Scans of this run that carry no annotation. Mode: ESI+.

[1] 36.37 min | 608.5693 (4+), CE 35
{"ions": [[1996.372, 25], [1988.834, 10], [1980.999, 63], [1979.008, 71], [1975.630, 7], [1963.849, 16], [1958.762, 35], [1956.858, 25], [1938.312, 8], [1924.979, 12], [1850.648, 15], [1833.532, 17], [899.980, 6], [882.918, 7], [769.259, 44], [757.676, 7], [756.853, 12], [750.424, 9], [731.646, 27], [730.981, 100], [725.689, 10], [694.399, 16], [676.244, 15], [648.473, 7], [632.289, 8], [617.138, 6], [600.482, 16], [593.873, 7], [592.835, 7], [578.807, 8], [567.959, 14], [563.036, 12], [548.780, 20], [546.570, 8], [540.478, 6], [493.282, 7]]}

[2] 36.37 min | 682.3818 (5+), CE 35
{"ions": [[1994.090, 67], [1990.277, 28], [1960.834, 37], [1959.951, 31], [1944.381, 89], [1940.793, 27], [830.485, 25], [829.403, 44], [825.124, 29], [820.544, 36], [819.862, 35], [818.014, 90], [811.299, 49], [809.497, 28], [785.330, 52], [784.688, 52], [779.739, 27], [779.067, 23], [766.738, 50], [748.890, 28], [740.826, 32], [698.090, 45], [671.571, 47], [665.645, 34], [660.497, 26], [659.439, 26], [657.146, 45], [653.001, 100], [650.812, 56], [647.441, 38], [646.824, 79], [645.581, 86], [635.447, 34], [629.025, 24], [569.720, 29], [528.873, 47]]}

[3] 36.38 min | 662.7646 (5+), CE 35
{"ions": [[1988.734, 22], [1967.477, 12], [1957.018, 5], [1937.408, 13], [1933.506, 5], [1913.042, 5], [1911.559, 62], [1857.584, 5], [1787.566, 12], [979.624, 6], [878.378, 7], [858.839, 7], [835.031, 4], [822.451, 6], [802.823, 5], [790.303, 7], [789.416, 9], [788.622, 34], [786.164, 4], [780.818, 5], [776.904, 6], [753.001, 6], [739.530, 86], [731.980, 8], [647.967, 5], [646.666, 6], [641.068, 6], [632.094, 8], [631.035, 100], [623.769, 7], [622.039, 9], [606.624, 5], [604.548, 4], [579.680, 7], [550.420, 6], [521.452, 5]]}

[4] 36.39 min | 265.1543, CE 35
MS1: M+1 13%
{"ions": [[247.119, 9], [219.089, 7], [166.000, 100]]}

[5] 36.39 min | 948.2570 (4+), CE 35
{"ions": [[1989.571, 7], [1986.716, 36], [1985.703, 100], [1984.483, 7], [1977.025, 9], [1970.731, 21], [1968.435, 21], [1953.726, 5], [1950.040, 14], [1924.241, 16], [1355.916, 5], [1354.624, 18], [1343.609, 4], [1207.324, 9], [1175.184, 7], [1174.259, 6], [1150.716, 7], [1141.992, 25], [1114.113, 7], [1109.757, 72], [1077.275, 80], [1075.038, 5], [1064.910, 5], [1010.651, 13], [979.957, 7], [919.752, 31], [912.633, 8], [897.206, 14], [894.369, 7], [880.700, 6], [872.803, 5], [832.292, 13], [812.819, 27], [769.705, 8], [745.575, 6], [561.538, 6]]}

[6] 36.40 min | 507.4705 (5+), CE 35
{"ions": [[1992.072, 8], [1985.541, 10], [1981.125, 58], [1961.328, 31], [1958.214, 6], [1951.184, 20], [1941.014, 14], [1935.196, 12], [1931.516, 13], [782.252, 9], [764.081, 15], [763.215, 13], [762.431, 15], [757.862, 7], [720.142, 13], [719.062, 7], [708.550, 11], [686.900, 12], [662.951, 8], [631.350, 7], [621.980, 7], [618.716, 14], [617.478, 9], [616.493, 12], [611.651, 12], [604.978, 100], [602.165, 39], [600.342, 23], [597.744, 27], [583.772, 6], [573.164, 7], [572.210, 47], [569.837, 8], [568.669, 7], [564.893, 8], [457.843, 8]]}

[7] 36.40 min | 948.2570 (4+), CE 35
{"ions": [[1994.758, 6], [1992.333, 11], [1947.123, 6], [1940.887, 100], [1931.464, 5], [1930.710, 14], [1929.778, 6], [1907.915, 3], [1903.330, 7], [1898.367, 5], [1896.630, 9], [1354.671, 6], [1225.654, 5], [1174.256, 4], [1141.869, 7], [1109.558, 30], [1077.076, 47], [919.457, 9], [856.698, 5], [832.219, 5], [812.717, 33], [561.326, 5]]}

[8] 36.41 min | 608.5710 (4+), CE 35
{"ions": [[1975.105, 47], [1948.219, 5], [1925.579, 6], [1919.844, 19], [1917.825, 4], [1887.962, 7], [1866.926, 9], [964.318, 4], [819.230, 8], [769.424, 6], [768.734, 23], [762.781, 7], [750.920, 5], [750.196, 11], [731.179, 100], [725.065, 7], [724.285, 6], [723.357, 8], [715.939, 4], [712.710, 4], [681.247, 4], [676.106, 15], [669.436, 4], [652.547, 5], [631.836, 4], [598.879, 5], [598.008, 4], [590.136, 5], [583.541, 4], [576.892, 17], [567.512, 4], [563.041, 5], [561.219, 4], [548.614, 21], [546.147, 15], [537.264, 5]]}

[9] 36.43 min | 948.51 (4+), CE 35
{"ions": [[1999.560, 12], [1996.541, 84], [1995.430, 5], [1989.730, 61], [1976.125, 5], [1975.254, 9], [1960.146, 57], [1957.291, 5], [1954.346, 100], [1933.290, 22], [1920.911, 6], [1916.017, 7], [1888.389, 5], [1872.761, 23], [1857.450, 71], [1852.293, 4], [1355.856, 3], [1249.567, 9], [1201.991, 11], [1141.923, 6], [1110.454, 17], [1109.571, 31], [1094.731, 7], [1077.195, 55], [1061.654, 7], [993.603, 13], [922.052, 6], [917.166, 4], [907.839, 7], [895.162, 10], [881.730, 6], [834.140, 5], [832.452, 15], [812.716, 73], [808.157, 17], [672.755, 6]]}

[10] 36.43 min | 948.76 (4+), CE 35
{"ions": [[1967.053, 4], [1948.226, 18], [1931.336, 5], [1875.877, 3], [1860.663, 4], [1845.529, 4], [1355.800, 5], [1354.688, 11], [1225.893, 9], [1174.412, 4], [1142.629, 6], [1141.942, 16], [1109.892, 47], [1109.250, 14], [1077.406, 100], [1076.804, 3], [1075.005, 6], [928.843, 11], [919.696, 24], [912.629, 4], [856.534, 6], [832.696, 4], [812.874, 42], [810.516, 4], [808.287, 5], [561.398, 9], [464.355, 4], [446.366, 3], [367.242, 3]]}

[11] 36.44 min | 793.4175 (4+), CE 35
{"ions": [[1967.460, 3], [1948.663, 16], [1002.779, 14], [1002.013, 100], [969.654, 18], [964.265, 4], [963.615, 3], [938.956, 3], [906.746, 9], [904.124, 4], [894.127, 15], [809.446, 4], [779.956, 3], [776.076, 21], [757.602, 4], [751.916, 59], [747.338, 8], [718.287, 4]]}

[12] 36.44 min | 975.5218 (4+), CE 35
{"ions": [[1995.911, 100], [1994.194, 26], [1993.240, 21], [1980.854, 11], [1952.286, 63], [1948.374, 14], [1944.254, 54], [1943.469, 9], [1922.879, 7], [1897.419, 34], [1879.152, 8], [1856.932, 6], [1463.814, 7], [1262.332, 6], [1258.202, 6], [1200.460, 5], [1172.178, 9], [1157.609, 5], [1146.193, 13], [1145.452, 13], [1113.541, 6], [1072.574, 4], [1062.606, 14], [1047.070, 4], [946.665, 20], [936.597, 6], [932.254, 12], [927.937, 6], [909.926, 6], [848.738, 6], [835.792, 7], [834.958, 6], [817.072, 7], [812.460, 20], [769.027, 5], [684.188, 4]]}

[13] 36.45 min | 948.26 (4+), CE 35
{"ions": [[1993.801, 3], [1991.016, 100], [1972.868, 6], [1949.093, 13], [1928.099, 9], [1779.152, 4], [1355.788, 4], [1354.730, 7], [1141.865, 17], [1110.080, 4], [1109.428, 17], [1077.218, 36], [933.408, 4], [919.375, 11], [832.174, 6], [812.770, 16], [561.486, 7]]}

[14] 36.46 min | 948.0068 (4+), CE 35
{"ions": [[1984.001, 6], [1979.546, 49], [1971.555, 5], [1963.793, 9], [1960.578, 13], [1956.442, 20], [1954.420, 7], [1928.111, 10], [1911.920, 8], [1898.489, 67], [1787.423, 7], [1355.717, 7], [1354.711, 13], [1225.470, 7], [1174.497, 4], [1147.924, 4], [1141.825, 21], [1136.158, 5], [1131.569, 3], [1115.696, 3], [1109.583, 66], [1077.947, 4], [1077.205, 100], [1025.940, 5], [928.590, 5], [926.801, 3], [926.097, 3], [924.452, 5], [919.441, 16], [914.988, 8], [889.190, 4], [881.052, 5], [832.421, 17], [812.637, 45], [810.167, 3], [561.387, 8]]}

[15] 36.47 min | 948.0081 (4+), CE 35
{"ions": [[1995.002, 10], [1992.843, 16], [1981.463, 9], [1951.601, 5], [1947.699, 4], [1946.944, 66], [1929.828, 5], [1923.885, 4], [1909.531, 4], [1903.503, 4], [1887.592, 5], [1882.926, 11], [1858.272, 5], [1852.575, 11], [1814.192, 4], [1355.783, 5], [1354.701, 16], [1225.695, 10], [1174.172, 6], [1148.209, 4], [1141.971, 23], [1109.682, 66], [1077.232, 100], [1076.527, 3], [1074.636, 6], [1006.598, 3], [928.560, 7], [919.440, 31], [914.999, 3], [832.456, 13], [812.741, 45], [808.072, 8], [561.452, 6], [464.361, 5]]}

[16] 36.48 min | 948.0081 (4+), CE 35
{"ions": [[1985.275, 17], [1969.998, 7], [1924.633, 4], [1890.545, 36], [1873.408, 6], [1821.123, 4], [1356.127, 5], [1354.659, 13], [1225.791, 18], [1174.514, 9], [1150.734, 4], [1142.266, 24], [1110.565, 11], [1109.733, 62], [1078.290, 9], [1077.349, 100], [1071.305, 3], [1025.972, 7], [1021.926, 4], [928.533, 4], [922.948, 3], [919.577, 18], [912.788, 3], [856.873, 5], [832.437, 13], [813.810, 4], [812.861, 51], [807.882, 3], [561.474, 13], [464.442, 3], [367.327, 3]]}

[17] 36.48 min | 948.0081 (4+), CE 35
{"ions": [[1997.535, 16], [1990.567, 26], [1981.533, 43], [1971.252, 52], [1963.955, 14], [1913.012, 6], [1736.237, 11], [1356.698, 5], [1355.677, 12], [1354.703, 14], [1344.703, 4], [1226.908, 5], [1225.931, 15], [1142.651, 6], [1141.950, 23], [1110.456, 25], [1109.717, 79], [1077.793, 100], [1077.137, 63], [1074.907, 6], [1071.354, 8], [929.070, 17], [926.735, 5], [920.847, 4], [919.727, 38], [917.963, 7], [912.627, 10], [856.771, 9], [832.641, 21], [817.591, 4], [813.675, 14], [812.870, 70], [810.616, 6], [562.468, 4], [561.386, 12], [464.310, 6]]}

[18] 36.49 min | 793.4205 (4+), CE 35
{"ions": [[1991.453, 34], [1987.162, 8], [1985.260, 48], [1981.278, 5], [1968.088, 17], [1967.428, 19], [1961.693, 5], [1959.128, 11], [1954.469, 17], [1945.459, 11], [1940.811, 16], [1933.754, 20], [1931.694, 11], [1929.004, 49], [1925.411, 26], [1910.513, 17], [1896.268, 85], [1883.062, 6], [1663.035, 8], [1076.313, 8], [1023.437, 6], [1001.904, 100], [996.184, 7], [975.221, 6], [969.641, 17], [964.823, 8], [963.853, 9], [937.094, 7], [906.625, 9], [904.481, 5], [894.352, 8], [843.232, 10], [833.834, 10], [780.685, 8], [776.157, 24], [751.795, 74]]}

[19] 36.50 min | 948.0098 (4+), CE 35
{"ions": [[1999.401, 4], [1965.076, 6], [1961.252, 7], [1936.371, 7], [1856.957, 3], [1355.803, 12], [1354.682, 18], [1226.159, 7], [1225.401, 7], [1174.956, 3], [1174.223, 3], [1142.125, 44], [1110.936, 4], [1109.823, 93], [1078.449, 5], [1077.780, 51], [1077.160, 100], [1075.323, 3], [1026.138, 4], [1017.327, 4], [993.024, 3], [979.396, 6], [928.773, 11], [919.510, 33], [915.256, 6], [898.228, 5], [856.948, 4], [832.619, 15], [812.847, 70], [562.452, 3], [561.410, 10], [464.339, 6], [367.295, 4]]}

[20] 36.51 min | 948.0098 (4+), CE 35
{"ions": [[1896.480, 6], [1356.830, 3], [1355.706, 9], [1354.704, 9], [1225.996, 9], [1174.505, 6], [1142.118, 19], [1109.957, 63], [1077.608, 100], [1076.951, 18], [1026.318, 5], [929.220, 5], [919.839, 18], [856.988, 4], [832.579, 8], [813.937, 4], [812.894, 49], [561.396, 10], [464.267, 4]]}

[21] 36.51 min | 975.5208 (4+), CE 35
{"ions": [[1994.540, 34], [1979.165, 40], [1971.532, 100], [1970.029, 3], [1962.525, 3], [1954.217, 6], [1929.792, 8], [1924.045, 38], [1918.585, 7], [1819.384, 4], [1464.968, 5], [1463.949, 5], [1216.629, 3], [1215.417, 4], [1200.272, 8], [1157.390, 7], [1145.918, 5], [1113.563, 11], [1081.769, 7], [946.728, 27], [932.491, 9], [929.094, 6], [892.740, 5], [884.352, 4], [812.696, 18]]}

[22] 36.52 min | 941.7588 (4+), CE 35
{"ions": [[1990.038, 16], [1968.730, 5], [1947.396, 9], [1937.327, 10], [1932.698, 6], [1917.434, 100], [1878.573, 8], [1873.205, 4], [1841.634, 3], [1833.309, 6], [1355.858, 4], [1354.790, 3], [1143.666, 3], [1133.033, 11], [1100.781, 17], [1085.321, 3], [1068.570, 50], [1049.654, 4], [1027.642, 6], [1017.090, 5], [996.131, 5], [972.369, 5], [926.937, 4], [920.186, 3], [916.818, 4], [912.810, 11], [905.840, 3], [900.853, 5], [867.044, 3], [843.290, 3], [829.409, 4], [825.781, 10], [809.034, 5], [803.922, 24]]}

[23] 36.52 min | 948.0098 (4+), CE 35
{"ions": [[1996.180, 70], [1975.418, 8], [1974.724, 14], [1970.361, 7], [1961.546, 4], [1953.342, 4], [1931.736, 45], [1911.208, 9], [1889.638, 4], [1883.505, 5], [1354.766, 9], [1225.668, 4], [1200.190, 4], [1180.135, 3], [1174.182, 10], [1147.918, 6], [1141.863, 18], [1139.584, 6], [1109.350, 45], [1099.106, 5], [1093.964, 5], [1082.469, 3], [1076.965, 100], [1058.925, 4], [1040.759, 5], [1039.834, 4], [1019.102, 4], [929.445, 7], [928.812, 14], [924.961, 4], [919.341, 21], [914.809, 7], [832.104, 10], [812.529, 25], [810.179, 8], [561.368, 14]]}

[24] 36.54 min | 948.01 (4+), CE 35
{"ions": [[1992.491, 23], [1991.272, 4], [1989.050, 3], [1985.512, 8], [1975.551, 15], [1969.680, 5], [1962.642, 5], [1959.076, 3], [1929.125, 3], [1924.235, 9], [1913.613, 4], [1354.726, 14], [1225.355, 13], [1206.740, 5], [1147.785, 3], [1142.649, 4], [1141.714, 10], [1109.371, 33], [1079.539, 5], [1078.236, 3], [1077.043, 100], [1025.633, 6], [1010.942, 4], [928.546, 19], [924.723, 9], [922.093, 4], [919.261, 16], [917.692, 3], [903.343, 5], [900.471, 4], [845.988, 4], [816.331, 4], [812.551, 51], [810.464, 5], [808.087, 7], [561.424, 6]]}

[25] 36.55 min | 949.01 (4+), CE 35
{"ions": [[1999.011, 12], [1978.489, 15], [1949.316, 21], [1922.373, 4], [1915.098, 4], [1885.911, 8], [1355.725, 9], [1354.692, 10], [1226.219, 9], [1225.336, 5], [1174.916, 3], [1143.108, 3], [1142.097, 25], [1109.965, 53], [1109.358, 14], [1104.201, 3], [1078.652, 5], [1077.613, 100], [1076.817, 18], [1071.728, 4], [979.998, 4], [979.239, 4], [929.347, 4], [919.621, 33], [915.423, 6], [914.625, 3], [856.565, 6], [832.567, 11], [812.855, 63], [808.344, 5], [561.488, 9], [464.366, 5], [367.269, 4]]}

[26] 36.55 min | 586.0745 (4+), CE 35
{"ions": [[1991.099, 7], [1985.742, 5], [1984.594, 5], [1980.920, 6], [1977.975, 19], [1962.023, 28], [1961.105, 13], [1960.242, 8], [1948.816, 5], [1936.860, 18], [1908.730, 16], [1906.314, 9], [1904.039, 21], [1893.501, 13], [1887.507, 38], [1884.320, 5], [958.579, 12], [870.546, 6], [686.047, 4], [684.599, 11], [683.648, 100], [676.267, 4], [674.674, 6], [596.663, 6], [578.135, 6], [577.324, 43], [568.399, 4], [566.646, 4], [489.512, 5], [488.909, 20], [482.922, 4], [480.530, 20], [479.829, 26], [474.809, 5], [471.568, 10], [456.062, 24]]}

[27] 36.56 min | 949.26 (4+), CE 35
{"ions": [[1964.330, 4], [1944.012, 12], [1355.858, 7], [1354.764, 8], [1226.297, 8], [1174.970, 4], [1142.540, 21], [1141.710, 7], [1110.036, 67], [1078.350, 24], [1077.555, 100], [1071.509, 3], [1026.368, 4], [928.991, 6], [919.844, 29], [912.913, 4], [881.289, 3], [857.073, 4], [833.284, 4], [832.544, 11], [814.078, 4], [813.028, 57], [808.456, 5], [561.400, 9], [464.419, 6]]}

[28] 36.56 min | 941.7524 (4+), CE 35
{"ions": [[1976.717, 17], [1973.704, 5], [1972.996, 15], [1972.243, 4], [1968.287, 31], [1964.615, 6], [1958.446, 53], [1953.348, 11], [1947.377, 10], [1943.174, 4], [1940.534, 15], [1930.049, 5], [1906.768, 22], [1903.765, 11], [1879.793, 100], [1859.181, 6], [1734.730, 21], [1725.115, 4], [1356.021, 7], [1354.545, 5], [1165.569, 5], [1153.553, 4], [1132.970, 12], [1121.896, 7], [1100.992, 37], [1068.705, 44], [1028.414, 4], [984.633, 5], [969.090, 5], [920.518, 6], [918.949, 6], [917.981, 4], [917.270, 4], [875.107, 3], [803.997, 40], [794.507, 5]]}

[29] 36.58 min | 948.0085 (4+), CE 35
{"ions": [[1999.952, 100], [1992.985, 9], [1986.649, 6], [1985.255, 9], [1975.754, 4], [1959.688, 14], [1957.261, 6], [1946.931, 3], [1944.590, 6], [1935.704, 6], [1878.985, 5], [1859.807, 3], [1354.675, 6], [1225.405, 5], [1174.077, 4], [1147.856, 6], [1141.847, 16], [1117.601, 4], [1109.335, 27], [1103.126, 5], [1076.953, 60], [1074.744, 4], [1071.086, 3], [1036.130, 5], [928.504, 10], [924.839, 3], [919.127, 14], [832.221, 4], [812.589, 22], [810.327, 4], [769.463, 3], [561.306, 9]]}

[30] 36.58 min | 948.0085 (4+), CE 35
{"ions": [[1962.134, 4], [1952.817, 3], [1942.408, 7], [1922.523, 4], [1356.684, 5], [1355.713, 9], [1354.783, 6], [1225.861, 7], [1174.904, 3], [1142.969, 8], [1142.253, 23], [1110.059, 73], [1077.820, 100], [1077.205, 22], [929.179, 6], [920.412, 9], [919.705, 11], [915.448, 5], [856.762, 3], [832.846, 7], [832.165, 6], [813.091, 58], [812.397, 3], [808.580, 8], [562.353, 5], [561.307, 9], [464.374, 5]]}

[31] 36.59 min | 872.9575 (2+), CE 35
{"ions": [[1401.923, 4], [1175.898, 4], [1107.792, 4], [1106.732, 11], [1088.477, 4], [912.670, 8], [856.069, 6], [823.320, 5], [751.164, 4], [729.590, 4], [721.056, 3], [702.495, 9], [701.619, 100], [692.554, 6], [635.051, 3]]}

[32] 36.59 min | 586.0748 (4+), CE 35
{"ions": [[1997.967, 4], [1977.001, 5], [1969.932, 4], [1959.208, 5], [1945.006, 8], [1936.658, 4], [1925.973, 30], [1882.707, 4], [976.604, 4], [958.536, 9], [816.763, 3], [809.143, 5], [808.460, 5], [804.268, 4], [803.524, 7], [802.861, 18], [768.679, 5], [684.696, 5], [683.613, 100], [674.685, 5], [617.636, 4], [577.473, 21], [576.778, 8], [573.632, 3], [567.685, 7], [563.709, 4], [539.744, 5], [489.426, 7], [488.753, 10], [480.890, 4], [479.978, 38], [474.877, 8], [456.941, 3], [456.161, 30], [450.372, 3]]}

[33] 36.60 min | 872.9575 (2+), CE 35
{"ions": [[1401.913, 5], [1175.367, 4], [1106.511, 5], [1062.989, 4], [1021.984, 3], [986.917, 4], [983.492, 6], [969.956, 5], [961.574, 3], [930.896, 5], [848.996, 4], [749.723, 4], [701.531, 100], [692.515, 6], [570.298, 3], [513.364, 4]]}

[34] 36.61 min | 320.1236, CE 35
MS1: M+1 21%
{"ions": [[303.034, 3], [302.134, 100], [285.164, 17], [284.145, 33], [274.116, 12], [205.014, 13], [188.085, 3]]}

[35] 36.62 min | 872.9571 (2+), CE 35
{"ions": [[1401.887, 3], [1232.777, 3], [1183.865, 4], [1175.546, 4], [1106.515, 10], [1079.187, 4], [994.086, 9], [970.384, 4], [956.389, 3], [946.759, 4], [842.687, 4], [830.876, 8], [823.738, 3], [789.059, 4], [702.394, 4], [701.585, 100], [692.463, 7], [513.335, 6]]}

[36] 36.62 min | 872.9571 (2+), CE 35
{"ions": [[1175.409, 5], [1107.897, 4], [1106.715, 6], [994.060, 4], [970.234, 5], [751.145, 5], [701.715, 100], [692.612, 5]]}

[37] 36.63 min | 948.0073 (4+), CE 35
{"ions": [[1985.505, 3], [1977.150, 8], [1970.570, 4], [1962.663, 8], [1949.714, 4], [1945.484, 3], [1930.326, 6], [1356.683, 5], [1355.757, 7], [1354.748, 9], [1226.239, 7], [1175.030, 7], [1148.340, 4], [1142.628, 27], [1141.627, 6], [1110.106, 72], [1079.731, 4], [1078.776, 6], [1077.708, 100], [928.918, 7], [919.973, 21], [912.757, 4], [905.526, 4], [856.787, 3], [832.600, 13], [813.696, 18], [812.922, 33], [810.732, 5], [562.435, 4], [561.378, 6], [464.295, 5], [367.333, 3]]}

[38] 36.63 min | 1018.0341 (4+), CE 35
{"ions": [[1973.984, 82], [1948.412, 23], [1938.018, 6], [1935.460, 38], [1926.508, 6], [1922.990, 16], [1918.970, 76], [1902.122, 13], [1890.706, 54], [1864.491, 8], [1757.161, 15], [1617.807, 5], [1318.666, 7], [1299.980, 15], [1256.929, 38], [1197.082, 9], [1183.839, 5], [1181.893, 100], [1177.317, 8], [1138.992, 14], [1116.693, 11], [1100.216, 9], [1095.485, 9], [999.386, 7], [991.810, 12], [989.250, 76], [986.394, 7], [975.017, 27], [970.826, 20], [942.974, 14], [932.036, 9], [919.159, 7], [905.371, 10], [879.697, 7], [817.669, 12], [812.768, 6]]}

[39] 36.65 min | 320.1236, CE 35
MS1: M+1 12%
{"ions": [[303.099, 4], [302.121, 100], [285.112, 14], [284.117, 27], [274.160, 12], [260.118, 3], [205.030, 11]]}

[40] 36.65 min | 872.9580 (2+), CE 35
{"ions": [[1681.840, 4], [1232.551, 4], [1106.603, 16], [1016.155, 4], [970.176, 3], [967.428, 8], [964.866, 4], [951.390, 4], [919.275, 5], [918.293, 4], [857.016, 4], [855.557, 4], [853.153, 3], [826.215, 4], [823.751, 3], [751.087, 5], [701.625, 100], [692.530, 5], [647.055, 3], [570.259, 4], [513.378, 4]]}

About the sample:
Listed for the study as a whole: food metagenome, blank sample
Instrument: LTQ-FT (Thermo Fisher Scientific)
Run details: food: Pork sausage Vienna; organism: food metagenome
Dataset: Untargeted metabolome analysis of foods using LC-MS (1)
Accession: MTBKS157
